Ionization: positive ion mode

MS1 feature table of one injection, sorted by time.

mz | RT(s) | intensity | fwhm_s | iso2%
143.073 | 863 | 1.1e1 | 6 | -
443.327 | 863 | 3.2e1 | 7 | -
284.911 | 863 | 2.1e1 | 9 | -
100.009 | 863 | 2.1e1 | 14 | -
141.974 | 864 | 4.8e1 | 5 | -
496.474 | 864 | 2.3e1 | 5 | -
466.434 | 864 | 2.1e1 | 6 | -
466.256 | 864 | 5.3e1 | 6 | -
506.467 | 864 | 2.2e1 | 5 | -
494.471 | 864 | 1.5e1 | 5 | -
534.498 | 864 | 1.3e1 | 6 | -
143.959 | 865 | 7.1e1 | 8 | -
518.467 | 865 | 1.6e1 | 10 | -
634.599 | 865 | 1.4e1 | 3 | -
618.590 | 865 | 2.1e1 | 8 | -
504.450 | 865 | 1.6e1 | 3 | -
245.881 | 866 | 2.3e1 | 6 | -
540.194 | 866 | 1.7e1 | 3 | -
632.614 | 867 | 1.3e1 | 3 | -
650.644 | 867 | 1.1e1 | 4 | -
270.586 | 867 | 1.1e1 | 3 | -
138.972 | 867 | 1.3e1 | 9 | -
593.574 | 867 | 1.1e1 | 8 | -
156.984 | 867 | 1.1e1 | 3 | -
223.985 | 868 | 3.3e1 | 4 | -
113.966 | 868 | 1.4e1 | 4 | -
142.990 | 868 | 2.1e1 | 13 | -
604.561 | 868 | 1.6e1 | 5 | -
165.987 | 868 | 1.6e1 | 5 | -
479.447 | 868 | 1.5e1 | 6 | -
101.504 | 868 | 1.1e1 | 11 | -
590.553 | 869 | 1.8e1 | 11 | -
545.363 | 869 | 1.1e1 | 7 | -
378.349 | 869 | 1.1e1 | 5 | -
574.521 | 869 | 1.7e1 | 3 | -
546.497 | 869 | 1.4e1 | 6 | -
488.395 | 869 | 1.0e1 | 5 | -
605.582 | 869 | 1.0e1 | 6 | -
140.994 | 870 | 4.0e1 | 6 | -
480.455 | 870 | 2.5e1 | 5 | -
115.965 | 870 | 2.5e1 | 8 | -
110.017 | 870 | 1.7e1 | 10 | -
532.486 | 870 | 1.6e1 | 6 | -
635.611 | 870 | 1.1e1 | 5 | -
498.489 | 870 | 1.0e1 | 4 | -
111.519 | 870 | 5.5e1 | 47 | -
506.462 | 870 | 3.1e1 | 4 | -
478.438 | 870 | 1.9e1 | 5 | -
636.633 | 870 | 1.5e1 | 3 | -
630.587 | 870 | 1.4e1 | 7 | -
290.607 | 870 | 1.4e1 | 4 | -
567.556 | 870 | 1.3e1 | 8 | -
114.011 | 870 | 1.1e1 | 5 | -
540.182 | 871 | 2.4e1 | 5 | -
616.573 | 871 | 1.9e1 | 11 | -
284.903 | 871 | 1.7e1 | 3 | -
487.344 | 871 | 1.3e1 | 3 | -
674.666 | 871 | 1.0e1 | 4 | -
112.515 | 872 | 3.8e1 | 50 | -
223.989 | 872 | 2.8e1 | 4 | -
483.273 | 872 | 2.3e1 | 11 | -
117.959 | 872 | 1.1e1 | 4 | -
270.095 | 872 | 4.7e1 | 19 | -
101.006 | 872 | 1.5e1 | 2 | -
311.256 | 873 | 7.0e1 | 20 | -
578.566 | 873 | 2.9e1 | 5 | -
594.581 | 873 | 2.6e1 | 5 | -
660.633 | 873 | 1.6e1 | 3 | -
578.185 | 873 | 1.2e1 | 5 | -
527.227 | 873 | 3.2e1 | 8 | -
245.882 | 873 | 2.5e1 | 4 | -
598.512 | 873 | 1.3e1 | 5 | -
143.958 | 874 | 6.1e1 | 8 | -
271.091 | 874 | 2.3e1 | 8 | -
604.573 | 874 | 1.9e1 | 5 | -
452.414 | 874 | 1.8e1 | 4 | -
558.490 | 874 | 1.7e1 | 5 | -
508.481 | 874 | 2.8e1 | 3 | -
466.434 | 874 | 2.1e1 | 5 | -
620.597 | 874 | 2.0e1 | 9 | -
646.618 | 874 | 1.9e1 | 4 | -
593.571 | 874 | 1.1e1 | 5 | -
506.473 | 875 | 2.4e1 | 7 | -
520.478 | 875 | 2.4e1 | 9 | -
311.260 | 875 | 6.5e1 | 9 | -
100.011 | 875 | 2.1e1 | 11 | -
481.444 | 875 | 1.3e1 | 3 | -
286.907 | 875 | 1.1e1 | 6 | -
564.537 | 876 | 3.1e1 | 5 | -
157.086 | 876 | 2.6e1 | 9 | -
454.436 | 876 | 1.9e1 | 8 | -
165.989 | 876 | 1.2e1 | 4 | -
143.960 | 876 | 6.2e1 | 9 | -
494.470 | 876 | 2.7e1 | 5 | -
456.451 | 876 | 1.4e1 | 4 | -
143.066 | 876 | 1.2e1 | 4 | -
101.008 | 876 | 1.1e1 | 3 | -
539.182 | 877 | 7.2e1 | 7 | -
518.460 | 877 | 2.6e1 | 6 | -
607.600 | 877 | 1.7e1 | 3 | -
652.658 | 877 | 1.4e1 | 6 | -
137.963 | 877 | 1.3e1 | 5 | -
141.981 | 877 | 5.3e1 | 4 | -
552.527 | 877 | 2.6e1 | 3 | -
504.449 | 878 | 2.5e1 | 8 | -
610.637 | 878 | 1.6e1 | 4 | -
631.596 | 878 | 1.1e1 | 5 | -
636.639 | 879 | 2.6e1 | 9 | -
284.908 | 879 | 1.8e1 | 7 | -
595.581 | 879 | 1.6e1 | 4 | -
186.977 | 879 | 3.6e1 | 7 | -
646.628 | 879 | 1.5e1 | 6 | -
592.573 | 880 | 2.5e1 | 7 | -
596.604 | 880 | 2.5e1 | 6 | -
662.631 | 880 | 2.5e1 | 5 | -
508.265 | 880 | 1.9e1 | 6 | -
548.518 | 880 | 2.8e1 | 5 | -
449.267 | 880 | 2.8e1 | 4 | -
603.549 | 880 | 1.5e1 | 4 | -
659.275 | 881 | 3.6e1 | 4 | -
466.254 | 881 | 3.6e1 | 6 | -
112.514 | 881 | 2.8e1 | 4 | -
538.525 | 881 | 2.8e1 | 3 | -
115.963 | 881 | 2.4e1 | 11 | -
616.576 | 881 | 2.4e1 | 7 | -
138.976 | 881 | 1.5e1 | 4 | -
519.461 | 881 | 1.5e1 | 3 | -
143.068 | 881 | 1.2e1 | 4 | -
637.304 | 882 | 7.2e1 | 3 | -
443.328 | 882 | 1.5e1 | 4 | -
660.640 | 882 | 1.4e1 | 4 | -
572.508 | 882 | 1.4e1 | 12 | -
483.278 | 882 | 1.4e1 | 3 | -
666.674 | 882 | 1.2e1 | 4 | -
716.699 | 882 | 1.0e1 | 5 | -
554.561 | 882 | 2.8e1 | 6 | -
590.559 | 883 | 2.6e1 | 12 | -
504.444 | 883 | 2.6e1 | 6 | -
624.620 | 883 | 2.1e1 | 4 | -
642.581 | 883 | 1.4e1 | 4 | -
661.636 | 883 | 1.1e1 | 5 | -
522.494 | 883 | 3.0e1 | 12 | -
580.569 | 883 | 2.8e1 | 8 | -
157.083 | 883 | 2.3e1 | 2 | -
628.588 | 883 | 1.9e1 | 5 | -
100.010 | 883 | 1.6e1 | 8 | -
481.461 | 883 | 1.5e1 | 8 | -
313.905 | 883 | 1.3e1 | 3 | -
639.150 | 883 | 1.1e1 | 5 | -
634.630 | 884 | 3.1e1 | 4 | -
478.428 | 884 | 2.2e1 | 6 | -
558.496 | 884 | 2.0e1 | 10 | -
485.288 | 884 | 1.9e1 | 5 | -
664.682 | 884 | 1.6e1 | 4 | -
598.607 | 884 | 1.3e1 | 6 | -
687.134 | 884 | 1.3e1 | 4 | -
585.502 | 884 | 1.1e1 | 3 | -
583.598 | 884 | 1.1e1 | 3 | -
182.962 | 885 | 4.4e1 | 23 | -
467.266 | 885 | 2.3e1 | 6 | -
574.528 | 885 | 2.2e1 | 2 | -
544.473 | 885 | 2.0e1 | 7 | -
509.489 | 885 | 1.6e1 | 3 | -
567.549 | 885 | 1.5e1 | 4 | -
101.008 | 885 | 1.3e1 | 4 | -
550.525 | 885 | 3.9e1 | 5 | -
552.548 | 885 | 2.7e1 | 8 | -
507.480 | 885 | 1.5e1 | 5 | -
165.992 | 885 | 1.1e1 | 3 | -
568.561 | 886 | 3.3e1 | 5 | -
302.978 | 886 | 2.1e1 | 4 | -
686.647 | 886 | 1.0e1 | 6 | -
480.455 | 886 | 3.9e1 | 11 | -
492.453 | 886 | 3.4e1 | 10 | -
616.558 | 886 | 2.6e1 | 5 | -
546.505 | 886 | 2.4e1 | 4 | -
608.593 | 887 | 3.3e1 | 3 | -
536.520 | 887 | 3.3e1 | 7 | -
594.594 | 887 | 3.3e1 | 12 | -
560.508 | 887 | 3.2e1 | 10 | -
514.509 | 887 | 1.5e1 | 4 | -
608.606 | 887 | 3.5e1 | 9 | -
660.617 | 887 | 2.3e1 | 4 | -
619.594 | 887 | 1.4e1 | 7 | -
688.653 | 887 | 1.3e1 | 6 | -
702.646 | 887 | 1.1e1 | 7 | -
184.984 | 888 | 7.3e1 | 63 | -
548.515 | 888 | 3.6e1 | 4 | -
636.639 | 888 | 3.0e1 | 2 | -
602.555 | 888 | 2.2e1 | 6 | -
686.655 | 888 | 1.1e1 | 7 | -
550.531 | 888 | 3.5e1 | 7 | -
562.536 | 888 | 3.5e1 | 4 | -
524.511 | 888 | 3.4e1 | 7 | -
565.537 | 888 | 2.1e1 | 4 | -
652.676 | 888 | 1.4e1 | 7 | -
369.250 | 888 | 1.1e1 | 5 | -
566.556 | 889 | 4.1e1 | 4 | -
518.470 | 889 | 2.8e1 | 7 | -
532.472 | 889 | 2.7e1 | 6 | -
